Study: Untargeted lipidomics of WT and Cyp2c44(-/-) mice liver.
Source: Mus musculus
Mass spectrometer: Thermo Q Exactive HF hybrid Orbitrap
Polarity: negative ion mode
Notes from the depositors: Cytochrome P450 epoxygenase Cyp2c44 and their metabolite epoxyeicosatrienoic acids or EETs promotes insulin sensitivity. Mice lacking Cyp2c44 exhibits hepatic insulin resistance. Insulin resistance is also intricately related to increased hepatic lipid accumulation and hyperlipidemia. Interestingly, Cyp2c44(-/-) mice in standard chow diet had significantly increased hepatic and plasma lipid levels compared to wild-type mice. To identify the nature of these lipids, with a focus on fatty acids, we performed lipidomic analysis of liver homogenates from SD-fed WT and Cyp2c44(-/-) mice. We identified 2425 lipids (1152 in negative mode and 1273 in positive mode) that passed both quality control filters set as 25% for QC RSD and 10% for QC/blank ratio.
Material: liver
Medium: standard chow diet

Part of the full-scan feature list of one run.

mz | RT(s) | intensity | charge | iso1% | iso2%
549.526 | 498 | 5.8e5 | 1 | 42 | -
851.440 | 498 | 1.6e5 | - | - | -
212.769 | 498 | 1.2e5 | - | - | -
748.492 | 499 | 9.0e5 | 1 | 49 | -
851.487 | 499 | 3.5e5 | - | - | -
1542.055 | 500 | 1.1e6 | 1 | 87 | -
212.641 | 500 | 1.0e6 | 2 | 41 | -
1568.071 | 500 | 1.0e6 | 1 | 105 | -
820.515 | 500 | 8.8e5 | 1 | 42 | -
774.506 | 500 | 8.7e5 | 1 | 48 | 19
840.533 | 500 | 5.5e5 | - | - | -
212.892 | 500 | 5.0e5 | 2 | 42 | -
851.660 | 500 | 5.0e5 | - | - | -
719.465 | 500 | 2.6e5 | - | - | -
1551.064 | 500 | 2.0e5 | - | - | -
771.519 | 501 | 1.4e6 | 1 | 61 | -
838.562 | 501 | 1.4e6 | 1 | 50 | -
758.499 | 501 | 1.1e6 | - | - | -
840.575 | 501 | 6.4e5 | 1 | 38 | -
579.536 | 501 | 4.2e5 | 1 | 45 | -
1596.107 | 501 | 3.8e5 | 1 | 77 | 47
861.541 | 501 | 3.5e5 | 1 | 18 | -
836.582 | 501 | 3.1e5 | - | - | -
677.609 | 501 | 3.0e5 | 1 | 63 | 13
607.568 | 501 | 2.3e5 | - | - | -
798.535 | 501 | 2.3e5 | - | - | -
785.516 | 501 | 2.1e5 | - | - | -
894.547 | 503 | 6.4e5 | 1 | 46 | 14
852.476 | 503 | 3.2e5 | - | - | -
213.150 | 503 | 2.2e5 | - | - | -
920.559 | 503 | 2.2e5 | - | - | -
852.120 | 503 | 1.6e5 | - | - | -
870.586 | 503 | 1.5e5 | - | - | -
213.402 | 503 | 1.2e5 | - | - | -
206.641 | 504 | 8.9e5 | - | - | -
206.648 | 504 | 5.7e5 | - | - | -
206.892 | 504 | 4.4e5 | - | - | -
750.506 | 504 | 4.4e5 | 1 | 53 | -
816.533 | 504 | 4.3e5 | 1 | 51 | -
206.898 | 504 | 2.8e5 | - | - | -
